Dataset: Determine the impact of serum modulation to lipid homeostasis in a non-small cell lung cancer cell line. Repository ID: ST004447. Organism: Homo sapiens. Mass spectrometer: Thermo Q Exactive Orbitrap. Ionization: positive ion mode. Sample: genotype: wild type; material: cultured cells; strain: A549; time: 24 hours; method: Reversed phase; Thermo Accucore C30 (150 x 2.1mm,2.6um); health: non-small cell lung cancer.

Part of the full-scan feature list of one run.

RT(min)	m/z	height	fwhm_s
19.20	761.656	4.3e5	14
19.27	770.570	8.7e5	6
19.27	599.610	5.9e5	5
19.27	621.592	3.6e5	5
19.28	581.599	3.0e5	5
19.32	796.621	6.4e5	16
19.33	794.708	6.1e5	10
19.33	785.653	4.1e5	11
19.34	799.632	3.2e5	15
19.36	775.645	1.3e6	9
19.36	769.624	5.3e5	10
19.37	765.611	2.3e6	10
19.37	762.601	1.7e6	10
19.37	816.638	9.4e5	12
19.37	773.639	9.4e5	9
19.37	771.630	8.1e5	10
19.37	770.627	4.5e5	10
19.38	779.658	7.4e5	10
19.39	785.678	4.0e5	10
19.39	814.632	3.0e6	11
19.39	817.642	2.4e6	11
19.39	767.617	8.3e5	12
19.39	772.585	3.3e5	6
19.40	788.616	1.9e7	10
19.40	799.652	3.5e6	10
19.40	803.666	3.1e6	10
19.40	798.649	2.3e6	11
19.40	797.646	2.3e6	10
19.40	807.679	7.8e5	10
19.40	813.607	7.4e5	10
19.40	774.642	7.0e5	9
19.40	781.664	4.9e5	9
19.41	791.626	1.5e7	11
19.41	796.642	1.9e6	9
19.41	811.668	1.5e6	9
19.41	768.551	9.7e5	6
19.41	758.607	6.0e5	8
19.41	772.635	3.3e5	7
19.41	754.596	3.0e5	6
19.42	746.570	7.2e6	6
19.42	749.579	3.1e6	6
19.42	810.598	1.1e6	10
19.42	759.611	6.4e5	6
19.42	757.606	4.5e5	6
19.42	771.560	4.2e5	7
19.42	605.550	3.9e5	7
19.42	755.599	3.4e5	7
19.42	756.602	3.4e5	6
19.43	860.270	3.9e5	6
19.44	832.240	4.0e7	7
19.44	754.574	4.7e5	8
19.44	790.533	3.0e5	8
19.58	603.572	1.3e6	5
19.58	608.527	7.4e5	5
19.61	772.274	3.0e5	6
19.70	587.548	6.5e5	8
19.71	565.568	7.0e6	8
19.71	610.625	7.2e5	8
19.77	549.535	3.1e5	21
19.82	906.260	3.0e7	6
19.83	733.583	4.3e5	6
19.83	934.291	3.6e5	6
19.84	730.574	1.4e6	6
19.89	773.625	4.8e5	16
19.90	655.603	1.4e6	5
19.90	660.558	7.2e5	5
19.92	625.599	4.5e5	6
19.92	627.606	3.4e5	6
19.93	615.566	8.5e5	6
19.93	586.540	5.9e5	6
19.93	612.556	4.7e5	5
19.93	620.521	4.4e5	6
19.93	623.593	4.1e5	6
19.93	591.496	4.0e5	7
19.93	342.299	3.8e5	6
19.94	772.621	1.1e6	15
19.94	641.581	5.4e5	6
19.94	756.635	5.0e5	11
20.00	627.642	1.3e6	5
20.00	649.623	5.5e5	5
20.00	609.631	5.2e5	5
20.08	813.685	9.3e6	11
20.08	817.698	9.6e5	11
20.08	681.618	4.6e5	6
20.09	835.666	7.3e5	11
20.09	775.640	3.8e5	16
20.09	825.724	3.2e5	12
20.09	579.581	3.1e5	8
20.10	822.741	5.6e5	11
20.10	821.711	3.9e5	12
20.11	576.534	3.5e5	7
20.12	548.504	1.9e6	7
20.13	836.669	3.5e5	11
20.13	777.647	3.1e5	14
20.14	774.637	8.5e5	13
20.16	980.279	2.4e7	6
20.17	1008.308	3.5e5	6
20.18	505.509	4.6e5	29
20.21	787.669	2.2e6	11
20.29	631.603	2.0e6	5
20.29	636.558	9.9e5	5
20.45	593.598	7.2e6	6
20.45	638.655	6.1e5	6
20.45	615.579	5.1e5	7
20.46	1054.298	2.0e7	6
20.46	1084.326	3.3e5	6
20.46	1082.327	3.0e5	6
20.55	508.545	3.7e5	6
20.59	784.665	3.5e5	11
20.62	828.692	6.0e5	5
20.63	834.712	3.8e5	6
20.64	801.684	4.2e5	14
20.65	619.527	6.2e5	8
20.65	579.534	5.3e5	7
20.66	614.571	1.2e6	6
20.66	643.596	3.6e5	6
20.67	677.654	8.3e5	5
20.67	656.582	5.6e5	11
20.68	655.672	2.2e6	5
20.68	637.662	7.0e5	5
20.71	648.628	3.4e5	6
20.72	1128.316	1.9e7	6
20.72	1156.345	3.2e5	5
20.96	989.782	5.4e5	5
20.96	1202.335	1.5e7	6
20.97	819.712	5.0e5	12
20.97	837.680	3.4e5	13
20.98	815.700	4.2e6	12
21.02	768.670	3.0e5	9
21.03	656.582	5.3e5	8
21.06	533.540	3.3e5	27
21.15	556.530	6.2e5	6
21.19	1276.354	1.2e7	6
21.20	812.697	4.3e5	8
21.21	536.576	3.6e5	5
21.24	1063.801	4.4e5	5
21.29	565.604	5.3e5	5
21.30	642.603	1.1e6	6
21.30	684.613	6.2e5	9
21.30	647.558	5.4e5	7
21.30	607.566	3.9e5	6
21.38	1350.372	1.0e7	5
21.38	1100.811	4.5e5	5
21.45	650.644	3.2e5	6
21.53	732.616	8.9e5	6
21.56	699.595	2.6e7	7
21.56	716.621	3.3e5	5
21.57	721.577	5.2e6	6
21.57	744.653	2.4e6	6
21.57	737.551	4.4e5	6
21.61	796.701	4.1e5	8
21.63	1174.828	3.6e5	5
21.85	584.561	1.5e6	6
21.85	589.516	3.6e5	6
21.92	712.644	6.3e5	8
22.17	731.691	1.5e6	5
22.17	762.662	4.6e5	6
22.18	757.707	3.0e6	5
22.49	997.794	3.7e5	6
22.55	612.592	7.4e5	6
22.57	740.675	6.9e5	9
22.76	785.739	4.1e6	5
22.76	790.693	6.1e5	6
22.77	813.769	3.3e5	5
22.79	923.779	5.9e5	9
22.81	880.717	7.5e5	6
22.81	897.764	4.6e5	8
23.18	768.707	8.7e5	8
23.41	948.801	6.3e5	7
23.41	951.811	1.8e6	6
23.44	922.785	9.6e5	6
23.44	700.626	9.6e5	7
23.44	933.822	8.4e5	6
23.44	929.808	3.7e5	7
23.45	925.796	2.0e6	6
23.45	931.814	5.7e5	6
23.45	937.835	5.7e5	7
23.49	813.770	4.5e6	6
23.49	818.725	6.6e5	6
23.49	907.806	3.5e5	6
23.50	782.722	4.9e5	8
23.50	899.780	3.4e5	6
23.53	1129.314	4.7e5	10
23.68	953.826	4.7e5	8
23.68	1166.323	3.9e5	6
23.71	924.801	3.5e5	7
23.72	927.810	6.2e5	8
23.72	1166.822	4.3e5	6
23.77	877.795	7.5e5	14
23.78	851.780	1.0e6	9
23.78	863.819	4.3e5	10
23.78	862.816	3.0e5	10
23.78	855.793	2.9e5	8
23.79	857.799	4.5e5	9
23.80	859.806	5.7e5	11
23.81	848.769	5.8e5	16
23.81	833.790	4.3e5	9
23.82	825.764	3.9e5	8
23.82	822.753	3.7e5	12
23.83	837.804	3.6e5	9
23.83	831.784	3.2e5	8
23.84	1203.333	5.1e5	9
23.84	954.829	3.2e5	8
23.87	796.738	1.6e6	8
23.87	953.826	5.1e5	7
23.87	955.833	3.6e5	7
23.91	874.785	4.7e5	15
24.07	893.833	1.9e6	6
24.14	841.801	4.7e6	6
24.14	846.756	6.9e5	6
24.16	919.848	1.1e6	6
24.16	953.826	7.9e5	7
24.17	1276.852	3.1e5	6
24.22	927.813	3.2e5	7
24.24	810.754	7.0e5	8
24.25	867.817	3.1e6	6
24.25	872.772	4.2e5	7
24.35	1313.860	2.9e5	6
24.45	905.827	1.8e6	8
24.45	902.816	8.9e5	9
24.49	885.831	1.2e6	7
24.50	879.811	3.5e6	8
24.50	876.801	1.8e6	8
24.50	887.837	1.6e6	8
24.50	891.851	1.3e6	8
24.50	883.824	7.3e5	8
24.50	895.864	4.5e5	8
24.50	884.766	4.0e5	8
24.50	1350.870	3.3e5	6
24.53	897.871	3.4e5	7
24.54	865.835	1.2e6	8
24.55	853.795	1.5e6	7
24.55	850.785	1.1e6	8
24.55	859.815	9.6e5	7
24.55	869.849	7.8e5	8
24.55	873.862	7.6e5	7
24.55	857.808	5.9e5	7
24.55	877.875	3.6e5	8
24.56	861.822	1.3e6	8
24.59	847.847	2.9e5	6
24.62	824.770	3.1e6	8
24.62	829.725	4.0e5	8
24.67	688.601	3.4e5	7
24.86	947.878	4.1e5	6
24.94	714.618	7.5e6	6
24.94	369.351	1.5e6	7
24.94	719.573	1.2e6	8
24.94	742.648	4.0e5	7
25.05	838.785	3.7e5	10
25.18	933.858	3.4e5	9
25.24	915.869	4.2e5	9
25.26	907.842	1.3e6	8
25.27	904.832	5.3e5	8
25.27	919.882	4.2e5	10
25.27	921.889	2.9e5	9
25.28	909.849	8.1e5	9
25.29	908.845	7.4e5	9
25.33	690.617	1.8e6	6
25.33	878.816	5.7e5	7
25.34	893.867	7.3e5	7
25.34	889.853	7.3e5	7
25.34	887.847	4.9e5	8
25.34	897.879	4.0e5	8
25.34	901.893	3.5e5	8
25.34	885.840	3.3e5	8
25.35	881.827	1.0e6	8
25.35	369.351	6.8e5	10
25.41	852.801	1.4e6	8
25.43	716.633	1.2e6	7
25.58	742.649	6.0e5	7
25.80	647.646	3.9e5	8
25.84	640.602	8.2e5	8
25.93	666.618	1.4e6	7
25.93	369.351	9.5e5	15
25.96	699.677	9.5e5	8
25.98	376.395	3.5e5	10
26.00	692.633	3.6e5	14
26.07	725.693	5.1e5	7
26.11	718.649	3.4e5	8
26.24	880.832	8.5e5	9
26.42	770.680	2.9e5	8
26.76	675.677	4.8e5	7
26.80	370.354	6.9e5	8
26.82	1319.233	4.1e5	6
26.83	668.634	4.3e6	8
26.83	369.351	2.4e6	8
26.83	673.589	6.4e5	8
27.05	642.618	7.6e5	6
27.09	908.864	6.1e5	10
27.32	279.159	3.2e5	917
28.09	338.253	2.9e5	1003
28.94	379.237	7.2e5	775
29.19	225.043	6.0e5	833
29.21	622.306	7.5e5	1059
29.35	236.112	6.5e5	923
29.51	500.379	6.4e5	1045
29.51	551.270	5.5e5	1046
29.62	417.227	5.6e5	977
29.95	250.086	3.0e5	750
30.29	223.063	9.7e5	828
30.58	509.475	3.4e5	496
30.95	445.119	3.4e5	962
31.07	297.082	6.5e5	931
31.10	232.075	3.4e5	718
31.14	271.169	4.6e5	809
31.77	299.061	5.7e5	939
31.77	586.307	3.2e5	1046
31.80	303.143	3.4e5	931
31.82	570.301	4.7e6	1106
31.82	641.320	1.4e6	1077
31.85	440.321	3.1e5	982
31.97	371.101	1.1e6	967
31.97	442.337	5.3e5	1074
32.77	554.176	7.3e5	972
32.80	389.111	3.7e5	826
32.82	556.405	3.1e5	1050
32.84	464.212	5.2e5	992
32.85	341.108	1.0e6	909
32.91	393.194	1.0e6	1026
32.97	392.191	5.4e6	1099
32.97	514.286	2.5e6	1084
32.97	571.303	5.7e5	1051
32.98	568.296	7.5e7	1159
32.98	320.170	1.3e7	1100
32.98	640.317	5.1e6	1162
32.98	616.462	6.3e5	1163
32.98	498.363	3.3e5	1058
33.02	524.270	9.0e5	1083
33.06	321.173	2.0e6	984
33.10	558.421	6.8e5	1227
33.11	515.289	5.5e5	985
33.19	480.157	4.0e5	930
33.38	436.217	3.5e5	1045
33.63	586.270	8.3e5	999
33.72	254.161	3.2e5	152
33.94	360.323	4.0e5	476
34.25	240.109	8.0e5	71
34.40	239.105	9.5e6	71
34.42	283.069	2.3e6	67
34.46	261.087	2.3e6	68
34.47	241.101	4.2e5	67
34.52	325.125	4.3e6	73
34.52	397.146	1.5e6	80
34.53	365.105	8.5e5	54
34.57	277.082	3.4e5	56
34.64	255.100	1.4e6	61
34.77	341.099	7.0e5	49
34.86	573.251	6.1e6	58
34.86	589.225	1.9e6	43
34.86	226.951	7.3e5	32
34.86	645.272	3.9e5	63
34.86	413.120	3.1e5	63
34.86	258.110	2.9e5	8
35.15	214.144	3.1e5	3
35.43	220.039	3.2e5	3
35.58	220.039	9.6e5	3
35.68	220.040	5.9e5	3
35.91	220.191	6.4e5	3
